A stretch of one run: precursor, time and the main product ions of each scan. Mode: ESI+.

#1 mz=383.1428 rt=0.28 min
<5% | 273.1159,216.0271,213.0396,205.0742,120.0090,117.0805,91.0610,57.0236
5-20% | 254.1762,219.0854,204.0728,195.1263,193.1071,191.0872,187.1226,177.0736,140.0794,134.0290,118.0960,110.0770,84.0513
>50% | 203.0669

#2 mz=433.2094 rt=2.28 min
5-20% | 322.8806,301.7416,301.1396,271.0803,269.1722,262.1413,247.1258,238.1554,211.1026,210.0180,206.1068,203.0700,172.9891,164.0786,145.0762,140.0704,131.0814,125.9882,102.8484
20-50% | 257.1698,146.0618
>50% | 188.0716

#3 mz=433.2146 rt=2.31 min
5-20% | 322.0629,277.9771,274.0667,271.0539,265.0264,229.1189,225.0389,217.1207,207.1125,206.0959,203.0954,189.0731,157.0958,156.9737,138.0519,136.0749,130.0518,110.0713,110.0213,86.0934
20-50% | 205.0966
>50% | 188.0701

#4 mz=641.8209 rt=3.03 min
5-20% | 640.2829,638.3075,573.3122,525.3074,508.2718,486.2345,485.7389,485.2415,455.2050,397.1647,380.1714,379.1528,318.1790,244.1260,216.1397,187.1075,104.0525
20-50% | 315.1749,269.1055,217.1174,215.1388
>50% | 314.1704

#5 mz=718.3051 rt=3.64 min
5-20% | 716.3524,633.2501,410.1929,409.1739,325.1558,312.1457,284.1523,244.1266,233.1268,229.1541,227.1003,215.1385,213.0852,197.1233,137.0796,136.0755,120.0803
20-50% | 408.1730,311.1363,283.1436,246.1138
>50% | 245.1121

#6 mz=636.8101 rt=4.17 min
20-50% | 537.8075,535.7643,534.2285,526.6723,491.2170,441.2496,440.2467,429.2256,409.2820,343.1978,244.1278,230.1577,230.1145,215.1441,213.1239,212.1004,187.0690,185.0916,183.1455,167.0832,166.0587
>50% | 229.1546

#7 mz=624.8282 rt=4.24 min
20-50% | 566.8007,486.7019,429.2260,425.2431,356.2175,347.6831,344.1819,245.1308,230.1133,229.1198,217.0786,215.1364,199.1066,189.0892,147.0776
>50% | 623.0316,622.0298,344.1451,244.1260,229.1506,116.0706,86.0973

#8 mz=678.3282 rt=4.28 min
5-20% | 647.3036,561.3171,448.2171,438.2356,417.7318,315.1583,310.1704,129.0998
20-50% | 632.3265,629.2870,618.3047,583.2537,550.5834,476.2784,440.2446,428.2210,354.1668,341.1821,230.1073,227.1118,213.1246
>50% | 229.1543

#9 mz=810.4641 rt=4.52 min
<5% | 467.2570,374.2834,235.1341,228.1376,205.1114,137.0797
5-20% | 755.4435,754.4521,638.3545,459.2558,362.1974,361.1959,361.0913,360.2286,345.1736,341.1777,336.0103,264.1392,263.1408,245.1097,100.9101
>50% | 360.1906

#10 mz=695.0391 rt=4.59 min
5-20% | 692.3961,627.9943,522.5790,517.2936,427.2729,326.2079,201.1237,200.1360
20-50% | 636.3572,586.3257,583.3182,444.2195,361.2000,340.1648,263.1375,228.1296,226.1205,173.1567,173.1291
>50% | 360.1911,245.1114,229.1572

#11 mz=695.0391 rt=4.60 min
5-20% | 691.8867,628.6711,628.3246,584.3219,467.2727,455.2589,417.7323,404.2039,361.1966,342.1813,263.1441,229.1507,227.1023,215.1389,200.1883,200.1388,173.1298,171.1510
20-50% | 360.1930,228.1347
>50% | 583.3245,245.1136

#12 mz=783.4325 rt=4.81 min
5-20% | 781.4567,683.4120,643.8506,638.3409,633.1713,581.3682,471.2145,456.2660,455.2554,342.1841,309.2012,298.1714,217.1414,200.1362,186.1357,136.0738
20-50% | 583.3235,372.1830,345.1870,296.2014,227.0997
>50% | 344.1805

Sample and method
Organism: Pseudomonas aeruginosa
Acquired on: maXis
Study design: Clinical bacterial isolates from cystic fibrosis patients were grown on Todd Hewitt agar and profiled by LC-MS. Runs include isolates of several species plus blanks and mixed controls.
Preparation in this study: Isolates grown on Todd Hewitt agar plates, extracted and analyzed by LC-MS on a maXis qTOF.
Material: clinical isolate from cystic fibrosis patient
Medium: Todd Hewitt agar
Study: CF Strains Todd Hewitt Agar
Keywords: Cystic fibrosis, bacterial isolates
Repository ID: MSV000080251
